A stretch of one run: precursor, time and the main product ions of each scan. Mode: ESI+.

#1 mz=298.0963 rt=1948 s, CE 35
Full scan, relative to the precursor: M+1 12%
280.2049=3; 279.1888=4; 239.1537=5; 162.9327=6; 135.9895=100

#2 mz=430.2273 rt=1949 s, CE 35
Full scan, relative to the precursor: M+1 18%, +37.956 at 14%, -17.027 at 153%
421.9231=12; 421.1233=45; 415.9120=4; 412.8489=89; 412.0007=49; 410.9438=8; 409.8801=4; 408.0387=4; 399.3435=6; 392.8009=5; 384.1438=6; 366.2002=6; 343.4103=4; 341.2699=4; 338.8103=10; 321.0487=5; 300.9508=4; 298.6773=4; 280.8606=100; 268.2140=9; 222.9764=8; 133.0504=5

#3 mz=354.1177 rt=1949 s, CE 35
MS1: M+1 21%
336.1322=22; 335.3147=4; 192.0331=100; 174.0146=33

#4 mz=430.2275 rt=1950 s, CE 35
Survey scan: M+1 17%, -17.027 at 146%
421.3860=53; 418.4641=13; 413.0214=90; 412.3704=100; 411.2299=17; 410.1955=10; 395.1668=8; 394.3889=12; 385.3130=9; 384.1126=13; 369.4066=11; 365.3770=8; 341.3965=8; 338.9144=11; 314.9982=11; 287.0791=8; 281.1331=74; 280.3163=26; 267.1921=12; 245.1657=8; 223.1198=19; 205.0553=9

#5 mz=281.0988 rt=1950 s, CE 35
263.1348=4; 161.9653=100; 136.0095=29; 119.9868=20

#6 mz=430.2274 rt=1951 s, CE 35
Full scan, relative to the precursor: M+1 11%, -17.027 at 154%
421.1995=32; 412.6540=100; 411.6780=14; 386.2796=4; 384.2848=8; 365.1223=3; 342.2398=3; 341.2224=6; 338.8464=5; 321.0217=3; 315.1051=6; 313.8889=4; 287.0648=4; 286.1270=4; 281.0550=47; 280.2843=28; 268.1939=6; 267.0937=5; 250.1750=5; 248.9777=5; 223.1058=12; 204.9660=8

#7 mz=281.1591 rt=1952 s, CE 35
263.1714=4; 161.9673=100; 136.0706=29; 120.0708=23

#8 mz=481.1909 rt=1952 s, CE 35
464.1840=7; 463.1481=87; 457.1905=9; 454.1554=5; 445.4190=8; 444.4499=20; 424.8736=6; 422.4632=10; 416.8988=9; 407.3637=5; 406.2804=5; 396.2371=44; 395.1889=100; 391.1751=6; 378.3174=25; 377.1792=47; 360.4444=5; 333.1544=17; 319.1551=14; 312.1285=7; 303.3461=8; 299.1685=6

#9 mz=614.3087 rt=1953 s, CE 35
605.4584=55; 601.4407=54; 597.2077=33; 596.3472=91; 595.6124=93; 581.9203=36; 581.1531=98; 578.4343=45; 574.7416=56; 568.8705=27; 548.3516=26; 533.2962=31; 529.1512=37; 512.0170=33; 509.1896=41; 452.2887=47; 451.3090=30; 416.4619=47; 412.1709=33; 289.2018=34; 287.9158=100; 272.1449=33

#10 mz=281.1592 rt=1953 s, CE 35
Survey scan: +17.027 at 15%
263.1393=5; 161.9999=100; 135.9889=32; 120.0377=20

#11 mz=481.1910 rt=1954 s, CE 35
473.2558=9; 471.9616=9; 464.2630=8; 463.1762=100; 456.9529=7; 446.1515=10; 445.1483=12; 444.3059=17; 441.0483=8; 434.2961=7; 433.1695=24; 396.2432=41; 395.1593=71; 378.2927=13; 377.3191=52; 373.2621=7; 339.0482=11; 333.2202=14; 321.1424=11; 319.1546=24; 312.3316=10; 304.2784=6

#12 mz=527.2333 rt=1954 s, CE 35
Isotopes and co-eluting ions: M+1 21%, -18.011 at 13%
517.9004=9; 509.3024=100; 508.4780=34; 499.1217=19; 494.5823=13; 482.7863=18; 478.9068=10; 473.0688=10; 469.8352=11; 467.1910=10; 464.0761=8; 445.4917=13; 437.3027=12; 402.9625=18; 395.3715=8; 394.1381=12; 393.0419=11; 365.1177=37; 351.0692=35; 347.0204=18; 335.1032=10; 261.0629=9

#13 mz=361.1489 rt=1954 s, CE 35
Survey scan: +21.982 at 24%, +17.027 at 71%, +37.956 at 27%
343.2352=22; 342.2897=4; 325.2317=6; 317.1513=100; 314.1121=4; 307.0323=8; 289.1841=3; 275.1928=6; 268.0991=12; 199.0258=13

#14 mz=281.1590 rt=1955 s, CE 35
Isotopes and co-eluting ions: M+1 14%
263.0944=6; 161.9641=100; 136.0428=31; 120.0013=21

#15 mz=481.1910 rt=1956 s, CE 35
473.1454=18; 463.2513=100; 462.2907=18; 445.3387=14; 436.3418=8; 435.1784=6; 425.2458=7; 408.0799=5; 403.2441=7; 396.3279=34; 395.0800=76; 378.2450=18; 377.4483=19; 375.0963=5; 349.2076=13; 335.1588=7; 333.2570=8; 319.0742=7; 312.1561=14; 301.0854=8; 283.1937=5; 249.0830=6

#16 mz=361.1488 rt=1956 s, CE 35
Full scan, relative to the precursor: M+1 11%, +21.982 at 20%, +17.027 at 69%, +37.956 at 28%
343.1562=28; 342.3945=7; 324.8831=8; 317.1393=100; 314.1005=5; 307.0929=9; 289.1602=6; 275.1806=7; 268.0946=12; 227.0237=5; 199.1307=16; 167.0907=5

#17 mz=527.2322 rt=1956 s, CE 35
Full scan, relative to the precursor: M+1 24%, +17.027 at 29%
516.6885=18; 510.0220=12; 509.0262=100; 505.3245=12; 499.1581=39; 491.1048=23; 481.0618=12; 473.6685=15; 466.1177=12; 462.2135=11; 440.3886=8; 436.9832=11; 395.1273=14; 394.2508=21; 365.3240=35; 363.1256=16; 351.0521=13; 349.1652=10; 346.3455=10; 325.2740=10; 320.8096=17; 259.3237=9

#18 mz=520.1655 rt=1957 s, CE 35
508.8495=25; 504.0386=9; 502.9445=40; 502.2744=46; 501.4285=21; 484.8132=67; 483.8039=10; 455.2795=7; 387.2629=7; 371.1300=9; 356.0691=9; 344.1044=10; 343.1505=8; 338.9732=100; 338.2122=8; 323.1049=53; 320.7922=98; 309.1578=51; 179.1447=7; 165.0395=16; 162.8975=24; 147.0477=22

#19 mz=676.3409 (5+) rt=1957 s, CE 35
983.7466=14; 920.6030=10; 919.8303=35; 911.3321=13; 838.4153=9; 819.7116=11; 788.1078=16; 783.6430=12; 765.4606=12; 755.8835=77; 751.5006=26; 666.1902=10; 656.6035=14; 653.8469=100; 650.3980=50; 646.7748=17; 627.2438=64; 623.7690=37; 605.2460=10; 601.4944=9; 514.6968=12; 471.9279=10

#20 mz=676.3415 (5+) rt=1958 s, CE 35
984.2521=22; 975.2610=12; 920.8113=15; 919.8199=28; 911.5566=11; 788.2519=18; 784.3694=14; 783.5269=11; 765.5048=16; 759.6691=14; 756.3112=40; 755.6855=37; 751.6426=26; 656.1986=15; 653.9156=100; 650.4105=53; 647.0233=13; 643.1269=9; 627.1403=88; 623.7936=38; 514.7418=18; 466.0637=12

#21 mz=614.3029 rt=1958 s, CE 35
605.1903=31; 596.2564=100; 579.6141=17; 578.4457=21; 570.2752=17; 554.2443=17; 552.5237=20; 539.0533=20; 529.7925=26; 524.1216=21; 521.2154=26; 497.1494=39; 482.4209=56; 452.1601=20; 448.0183=14; 410.9969=19; 408.0406=15; 402.0486=14; 347.1564=18; 288.8705=28; 272.1564=90; 230.1053=26

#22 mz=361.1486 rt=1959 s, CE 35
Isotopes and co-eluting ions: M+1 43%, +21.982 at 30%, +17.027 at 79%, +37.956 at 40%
344.2497=7; 343.2342=61; 342.3712=11; 325.1226=12; 324.2791=5; 317.1372=100; 314.2405=5; 307.1446=13; 299.1757=4; 289.1252=5; 277.0092=3; 275.1465=9; 268.0212=21; 265.0198=5; 230.1136=5; 227.1590=9; 198.9213=44; 180.9263=6; 167.0997=9; 163.0706=4; 135.0953=5

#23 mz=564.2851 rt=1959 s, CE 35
556.4005=10; 555.5288=20; 554.5359=11; 553.5809=14; 548.0250=9; 546.2840=11; 545.1838=100; 544.4731=7; 543.5944=40; 542.1365=49; 539.0598=14; 537.9061=7; 534.4942=15; 529.0069=7; 525.8255=8; 522.8841=44; 522.1783=12; 520.1849=22; 504.0336=9; 498.1569=10; 486.0781=7; 363.7846=11

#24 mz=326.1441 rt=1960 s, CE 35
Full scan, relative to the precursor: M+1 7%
290.9039=100; 273.1405=12; 269.1838=19; 268.1791=5; 249.0649=10; 230.9155=18

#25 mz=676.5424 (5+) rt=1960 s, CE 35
983.9148=28; 920.8571=14; 919.8657=26; 911.3799=11; 788.4446=15; 783.7272=12; 765.5929=19; 759.7823=14; 755.9586=91; 751.4213=19; 698.9544=8; 666.3458=21; 659.1321=8; 656.3550=15; 653.8126=100; 650.3683=76; 647.0795=8; 643.2001=23; 627.1720=96; 623.7527=30; 604.6750=15; 514.4805=16

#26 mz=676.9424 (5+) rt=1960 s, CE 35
983.8696=17; 920.7593=10; 919.9091=26; 838.3624=9; 788.6198=18; 787.9820=10; 783.9570=17; 765.6509=17; 756.5834=18; 755.8803=61; 751.6235=35; 727.4141=8; 698.9117=10; 666.1909=14; 656.4487=12; 653.8902=100; 650.5256=58; 643.2495=13; 627.2734=87; 623.7762=38; 514.6459=13; 471.8736=10

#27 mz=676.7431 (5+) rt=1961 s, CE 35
984.4395=9; 983.7734=13; 920.6592=8; 919.8254=31; 911.7719=8; 788.2003=11; 783.7459=11; 765.7064=11; 760.0601=9; 759.4014=7; 756.1085=76; 751.6945=34; 707.3140=7; 698.8384=8; 666.3453=21; 656.4016=10; 653.8929=100; 650.4346=49; 646.7989=13; 627.2287=72; 623.7849=41; 514.5656=20

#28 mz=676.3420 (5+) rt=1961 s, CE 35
983.9905=17; 920.5828=12; 919.7336=28; 911.2636=10; 838.2797=13; 819.7460=16; 788.2053=24; 783.6538=14; 755.9023=100; 751.5887=39; 666.2811=23; 664.3629=12; 661.1742=10; 656.2629=22; 653.8625=90; 650.3849=61; 647.2395=11; 643.3337=18; 631.0797=10; 627.1710=87; 623.7687=31; 471.9315=13

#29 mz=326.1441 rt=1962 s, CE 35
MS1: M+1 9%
290.8806=100; 273.0688=16; 269.1966=6; 249.0894=8; 230.9551=18; 104.9633=3

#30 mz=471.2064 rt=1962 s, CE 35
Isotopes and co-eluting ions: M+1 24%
453.1812=19; 452.1987=12; 439.5201=5; 436.3232=3; 435.3966=3; 427.3017=8; 425.2668=7; 339.0499=100; 320.9901=30; 320.3441=12; 316.9641=3; 309.0247=12; 303.1893=4; 294.7218=23; 290.8771=13; 244.9644=5; 222.0718=4; 177.1035=22; 162.8194=16; 159.0324=7; 141.0676=5

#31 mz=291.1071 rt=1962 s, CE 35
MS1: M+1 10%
281.8947=12; 274.1468=6; 273.0675=100; 272.0453=16; 268.2279=9; 263.1639=21; 260.8811=6; 259.1824=12; 257.2599=5; 256.1929=7; 255.1882=7; 247.0570=8; 246.0199=9; 245.1225=24; 231.0973=32; 216.8505=7; 200.1631=6; 189.0886=9; 176.0823=7; 169.0950=13; 127.0471=13; 84.0620=7

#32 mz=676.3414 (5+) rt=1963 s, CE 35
984.5435=14; 983.6804=19; 919.8470=29; 911.8126=9; 788.6605=13; 787.9441=11; 783.8207=20; 765.5002=9; 759.5798=10; 756.0023=82; 752.1776=11; 751.5405=21; 699.1863=12; 666.2741=31; 653.8196=100; 650.3829=60; 646.7457=9; 643.2166=18; 627.1872=77; 624.0761=23; 623.4503=26; 514.5262=13

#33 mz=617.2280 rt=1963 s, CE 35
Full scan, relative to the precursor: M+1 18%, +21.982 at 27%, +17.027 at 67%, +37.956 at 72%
608.0490=27; 602.3014=47; 601.1765=64; 599.3068=48; 598.2255=59; 581.2722=49; 580.4531=45; 565.7601=100; 557.2228=28; 556.5976=31; 517.2883=20; 513.4776=26; 511.8957=21; 504.3098=30; 478.2899=26; 458.5001=25; 434.3861=28; 431.2975=18; 424.0369=20; 414.4949=26; 402.3262=38; 253.1091=19

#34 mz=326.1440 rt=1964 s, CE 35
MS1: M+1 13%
290.8801=100; 273.0018=15; 269.2502=4; 249.0049=10; 230.9226=18

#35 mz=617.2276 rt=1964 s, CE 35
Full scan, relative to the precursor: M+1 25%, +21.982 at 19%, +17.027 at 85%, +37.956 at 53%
604.4578=21; 602.1291=25; 600.5852=30; 599.2346=30; 598.4219=28; 591.3996=23; 586.0355=21; 572.5052=23; 566.5651=20; 565.5784=100; 552.0162=30; 545.3181=26; 513.5715=26; 503.3376=19; 486.3327=22; 484.5222=27; 470.4233=34; 463.3762=20; 452.5444=19; 443.0003=20; 440.2283=20; 397.2086=65

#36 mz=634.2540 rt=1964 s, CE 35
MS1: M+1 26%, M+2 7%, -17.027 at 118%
621.4472=6; 616.4877=15; 615.2802=15; 612.6573=5; 604.3310=9; 598.8141=6; 588.5552=9; 587.7597=100; 584.0057=12; 568.2062=11; 554.3487=5; 551.6821=6; 518.9016=5; 510.0460=4; 508.1317=6; 504.2941=4; 502.0750=5; 501.2941=21; 457.3357=10; 454.2112=5; 342.8943=6; 334.0952=6

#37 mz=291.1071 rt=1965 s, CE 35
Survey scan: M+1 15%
273.2032=100; 272.0948=38; 268.0752=13; 263.1367=10; 254.8668=6; 254.2265=7; 249.1812=5; 247.0152=9; 246.1495=8; 245.1480=13; 231.0541=58; 228.2211=6; 217.1074=7; 205.0964=16; 204.1423=21; 189.1717=12; 168.9670=11; 167.9897=25; 127.0484=42; 126.0690=25; 108.0231=5; 84.0943=12

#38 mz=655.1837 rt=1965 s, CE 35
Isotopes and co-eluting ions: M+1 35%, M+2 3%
646.1624=6; 638.0192=3; 637.3121=15; 636.2743=10; 624.0855=12; 616.4435=4; 611.2689=15; 610.3284=7; 609.3258=3; 606.1893=5; 567.2189=100; 566.6036=10; 538.7725=4; 525.2991=27; 507.1908=7; 473.3673=7; 433.5015=59; 398.0045=10; 363.2895=12; 346.1839=4; 345.1274=8; 303.1155=9

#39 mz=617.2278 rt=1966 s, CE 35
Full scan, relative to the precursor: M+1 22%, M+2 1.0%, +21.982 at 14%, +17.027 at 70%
608.1948=45; 602.0145=39; 599.0744=59; 598.3287=93; 593.6099=60; 584.4963=28; 583.3192=39; 581.2037=29; 566.1522=59; 565.3057=84; 558.3013=38; 556.5840=100; 532.4615=65; 523.6913=32; 513.4979=61; 505.5264=30; 504.3679=83; 486.3690=30; 476.2080=31; 464.8998=30; 287.9639=38; 286.2579=30

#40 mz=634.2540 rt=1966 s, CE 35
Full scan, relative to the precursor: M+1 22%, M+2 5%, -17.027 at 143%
616.2053=41; 612.7426=6; 598.4570=10; 588.9931=20; 587.8011=100; 571.6569=9; 570.4410=6; 568.0363=18; 564.2383=17; 554.4477=20; 532.8469=10; 528.6365=8; 527.9675=12; 501.4095=40; 500.5474=14; 472.5209=10; 471.4242=8; 458.2245=7; 415.2054=8; 401.3382=6; 356.3143=6; 334.0798=11

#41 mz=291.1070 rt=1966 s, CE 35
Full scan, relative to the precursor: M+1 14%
284.9920=7; 273.1326=100; 272.1687=25; 263.2153=5; 256.1709=13; 254.9269=5; 247.0333=8; 245.0842=7; 230.9744=87; 229.0270=6; 217.0723=6; 213.1029=6; 205.0941=8; 204.1195=12; 189.0315=4; 176.7926=4; 169.0942=17; 168.0655=18; 150.0030=4; 127.0272=36; 109.0639=4; 84.0945=6

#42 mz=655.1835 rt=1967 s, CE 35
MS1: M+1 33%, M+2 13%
637.4861=15; 636.6412=6; 627.7336=20; 619.2891=5; 611.2269=4; 597.0977=4; 583.3517=3; 567.2446=100; 543.4692=4; 525.2294=18; 507.0884=5; 492.1342=3; 461.2970=4; 436.8446=3; 433.4036=12; 363.2299=18; 347.1887=7; 345.1303=5; 303.1534=6; 299.7083=3

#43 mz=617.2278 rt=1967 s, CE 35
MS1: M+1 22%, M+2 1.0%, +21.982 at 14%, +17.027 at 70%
609.1021=21; 605.3948=15; 601.3570=21; 600.3456=42; 599.2632=39; 595.9438=25; 591.7170=26; 588.0322=19; 582.2893=14; 574.3226=40; 570.7480=17; 566.3741=45; 542.5230=27; 538.6943=30; 528.4374=30; 520.5629=100; 498.5948=30; 489.2736=18; 486.1494=14; 470.3917=15; 442.0174=28; 310.2448=19

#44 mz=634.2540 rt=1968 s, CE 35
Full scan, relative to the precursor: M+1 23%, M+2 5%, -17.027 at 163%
624.8107=14; 621.6252=13; 616.3016=35; 615.2884=15; 613.4088=13; 610.8696=24; 598.8478=36; 590.3836=8; 589.2167=7; 587.5558=100; 583.1858=20; 569.0220=12; 568.1879=28; 564.3263=62; 529.4468=8; 501.8123=28; 500.3234=8; 481.4766=7; 461.9832=9; 436.3199=9; 395.2498=10; 333.8098=18

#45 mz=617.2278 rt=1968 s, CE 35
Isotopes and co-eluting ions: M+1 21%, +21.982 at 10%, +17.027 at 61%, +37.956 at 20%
608.3920=18; 601.1548=43; 600.0153=100; 590.6161=18; 585.2255=31; 577.7068=23; 573.6722=18; 566.1783=36; 556.9431=20; 553.4903=17; 551.6476=19; 532.1467=20; 521.9655=21; 514.8060=23; 504.5641=36; 503.5359=75; 487.4551=19; 464.1359=35; 463.1071=39; 456.2253=50; 345.9694=48; 243.2014=24

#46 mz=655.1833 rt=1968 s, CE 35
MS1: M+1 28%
646.8891=8; 637.3264=15; 636.2370=5; 628.6577=10; 616.0900=3; 611.0089=9; 582.6602=4; 569.0074=8; 567.3607=100; 566.7263=11; 525.2023=20; 506.7160=4; 472.5132=3; 433.6828=17; 389.1368=3; 362.9861=17; 345.0739=4; 330.2457=3; 303.1806=8

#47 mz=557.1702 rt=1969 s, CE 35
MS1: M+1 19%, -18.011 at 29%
545.6295=24; 544.5146=20; 539.0718=100; 538.2219=47; 535.4979=19; 533.8245=17; 521.2067=19; 520.2746=15; 513.0744=20; 506.9324=13; 496.8399=95; 476.2389=14; 461.0266=12; 459.0294=18; 436.4150=23; 435.3111=13; 423.3085=40; 394.3960=28; 380.8337=37; 344.2716=20; 242.9765=12; 231.0490=16

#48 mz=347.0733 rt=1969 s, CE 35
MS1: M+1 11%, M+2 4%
338.2466=5; 332.8519=4; 329.2185=100; 328.1860=24; 317.0890=6; 311.1763=15; 308.1186=6; 303.2172=72; 301.3182=12; 300.3694=7; 287.0684=7; 280.9412=6; 261.1309=12; 245.2151=11; 225.1292=5; 193.1128=5; 190.8460=5; 185.0480=43; 183.0352=5; 166.8848=12; 148.9895=5; 134.9592=4

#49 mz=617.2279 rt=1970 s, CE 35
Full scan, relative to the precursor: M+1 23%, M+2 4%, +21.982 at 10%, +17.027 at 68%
609.2172=44; 600.4045=91; 599.5470=77; 588.4904=86; 583.9551=36; 579.4872=57; 577.1356=54; 574.6483=31; 570.3876=26; 565.8844=28; 537.1833=38; 517.5060=32; 514.3294=38; 510.4239=33; 503.5154=34; 502.1901=26; 498.8420=100; 457.4351=32; 448.3931=32; 414.0057=35; 343.1561=28; 304.3275=51

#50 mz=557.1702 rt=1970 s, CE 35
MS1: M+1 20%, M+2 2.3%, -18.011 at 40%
539.2563=60; 538.1368=53; 528.9709=8; 526.3743=8; 524.3278=12; 520.7693=21; 513.2514=22; 511.2194=8; 497.4149=9; 496.5857=100; 483.3864=13; 473.7838=16; 423.0134=19; 409.3353=8; 363.0379=11; 329.3022=9; 327.0598=8; 311.7386=13; 309.3071=9; 308.1373=9; 254.9039=7; 226.1665=8

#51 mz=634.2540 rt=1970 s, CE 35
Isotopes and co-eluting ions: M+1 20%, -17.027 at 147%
617.3397=63; 616.2950=52; 600.5552=17; 599.1592=21; 591.4109=27; 588.8818=41; 588.0491=100; 587.3015=13; 583.4188=16; 568.9766=28; 564.3123=53; 559.3629=14; 557.1585=11; 556.0577=34; 552.9691=16; 503.0057=30; 501.2549=12; 494.7540=18; 473.2885=31; 446.0756=11; 435.2767=17; 333.9023=20

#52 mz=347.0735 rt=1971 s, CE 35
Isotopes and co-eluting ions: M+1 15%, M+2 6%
330.3187=4; 329.1816=68; 328.1493=10; 311.1559=17; 304.0966=4; 303.0348=100; 301.3726=7; 278.1149=4; 273.1103=5; 261.1063=28; 246.2447=5; 231.0058=8; 227.0714=8; 226.1155=6; 202.9816=5; 185.0729=19; 166.8987=8; 137.1589=16; 125.8482=4; 125.0710=4; 120.9781=10; 110.8637=7

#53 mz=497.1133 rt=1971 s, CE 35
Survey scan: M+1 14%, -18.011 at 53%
478.9649=100; 460.9397=28; 453.1811=10; 443.1648=6; 437.1606=5; 419.1075=5; 363.0690=28; 343.2190=7; 339.0712=3

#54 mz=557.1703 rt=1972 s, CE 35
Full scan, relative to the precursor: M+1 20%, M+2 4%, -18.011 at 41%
548.7833=36; 547.6446=32; 545.1758=18; 539.2932=100; 538.1229=68; 536.8747=14; 527.9996=34; 521.4011=17; 513.3377=21; 512.2226=15; 511.3478=24; 496.8641=96; 490.9789=18; 409.0850=21; 402.7070=21; 394.4247=39; 380.9980=26; 344.8925=14; 290.3505=21; 225.9965=13; 225.1254=14; 223.9924=23

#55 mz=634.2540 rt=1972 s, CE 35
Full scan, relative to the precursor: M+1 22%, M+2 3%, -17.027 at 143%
625.9763=12; 624.2363=6; 617.3294=29; 616.5972=21; 612.2407=9; 599.3357=8; 591.7161=9; 590.6047=7; 588.1508=100; 581.9081=9; 568.3723=23; 564.0246=29; 560.6854=9; 502.4730=17; 488.4863=9; 486.3273=7; 480.5444=7; 474.3900=10; 473.2981=15; 434.1343=6; 430.2120=10; 413.8205=7

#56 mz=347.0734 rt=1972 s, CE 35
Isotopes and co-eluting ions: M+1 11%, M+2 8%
338.2403=14; 330.2020=4; 329.2135=100; 328.3682=29; 316.9451=8; 310.9704=9; 304.0077=8; 303.1656=81; 286.9871=6; 285.0686=12; 266.1486=6; 261.1902=6; 256.8350=5; 255.9751=4; 245.1665=5; 203.1408=4; 185.1281=24; 182.9520=5; 179.0617=8; 171.2132=7; 166.8819=8

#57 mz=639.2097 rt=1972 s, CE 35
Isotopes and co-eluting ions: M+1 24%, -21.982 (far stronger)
629.8923=7; 622.6710=7; 621.3817=70; 620.4122=100; 596.3141=9; 594.6908=15; 579.3458=15; 567.2065=11; 550.9648=21; 549.5684=8; 518.4540=13; 509.1794=6; 506.0164=14; 489.3600=8; 484.7095=11; 483.7485=16; 477.0825=11; 463.2362=11; 431.5063=6; 347.3256=7; 331.0190=11; 201.7748=6

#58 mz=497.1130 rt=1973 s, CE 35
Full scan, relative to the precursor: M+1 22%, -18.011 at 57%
487.9952=3; 478.9911=100; 471.5734=5; 461.0783=36; 460.4065=6; 453.1126=16; 442.8456=8; 437.2546=5; 436.5035=3; 411.1375=5; 409.0805=5; 363.1279=29; 356.9946=3; 343.3853=3; 334.9871=6; 320.0445=4

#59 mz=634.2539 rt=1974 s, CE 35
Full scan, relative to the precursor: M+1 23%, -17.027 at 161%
617.2366=36; 616.3502=29; 605.4796=21; 598.4902=23; 587.9797=100; 586.4301=23; 581.0529=21; 569.7505=39; 564.4881=98; 561.5532=89; 553.8083=53; 549.2668=22; 505.5220=31; 487.2733=24; 486.2092=23; 473.3110=59; 466.3721=24; 463.4618=22; 458.7672=29; 425.3361=50; 416.1311=38; 394.8824=39

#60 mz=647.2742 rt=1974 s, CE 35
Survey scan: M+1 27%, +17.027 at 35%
633.3824=39; 629.2707=77; 628.4225=67; 626.6258=48; 623.1719=33; 607.9909=23; 598.3581=54; 559.5223=45; 540.4588=23; 518.4321=63; 515.4509=24; 512.7632=75; 491.9896=23; 487.1771=24; 485.0475=100; 483.8909=34; 471.2770=41; 449.1141=32; 430.5172=24; 381.2703=28; 315.6943=26; 309.1318=24

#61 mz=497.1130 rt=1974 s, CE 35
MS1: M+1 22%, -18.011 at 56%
479.0132=100; 461.0818=26; 460.0924=3; 454.3022=4; 452.9885=11; 442.8923=8; 437.3177=5; 410.9940=4; 363.0057=27; 255.1916=5; 230.8517=4

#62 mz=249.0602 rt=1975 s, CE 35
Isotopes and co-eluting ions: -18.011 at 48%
233.9581=4; 231.0047=100; 220.8528=11; 212.7897=5; 207.0276=3; 205.7563=5; 203.0392=14; 198.0905=4; 192.8965=8; 191.1116=8; 190.0237=4; 189.1519=6; 187.0798=4; 173.0165=6; 151.0864=7; 145.0291=10; 143.9798=3; 126.9613=43; 115.1554=5; 109.1458=6

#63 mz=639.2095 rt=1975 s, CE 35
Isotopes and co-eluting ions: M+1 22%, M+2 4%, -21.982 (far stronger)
630.6276=4; 621.3997=41; 620.3417=100; 602.4269=5; 594.3165=5; 591.8530=12; 579.2668=4; 553.2263=5; 541.4607=4; 517.0052=6; 509.2835=8; 495.1526=7; 484.3936=7; 476.3296=8; 467.4046=6; 458.4164=7; 440.1863=3; 435.0153=4; 331.0459=12; 309.2378=4; 283.2632=4; 230.9949=3

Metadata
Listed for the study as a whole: Petroselinum crispum, blank sample
Instrument: LTQ-FT (Thermo Fisher Scientific)
Run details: treatment: cultivation shelf grown; cultivar: Paramount; tissue: shoot; organism: Petroselinum crispum
Project: LC-MS analysis of parsley
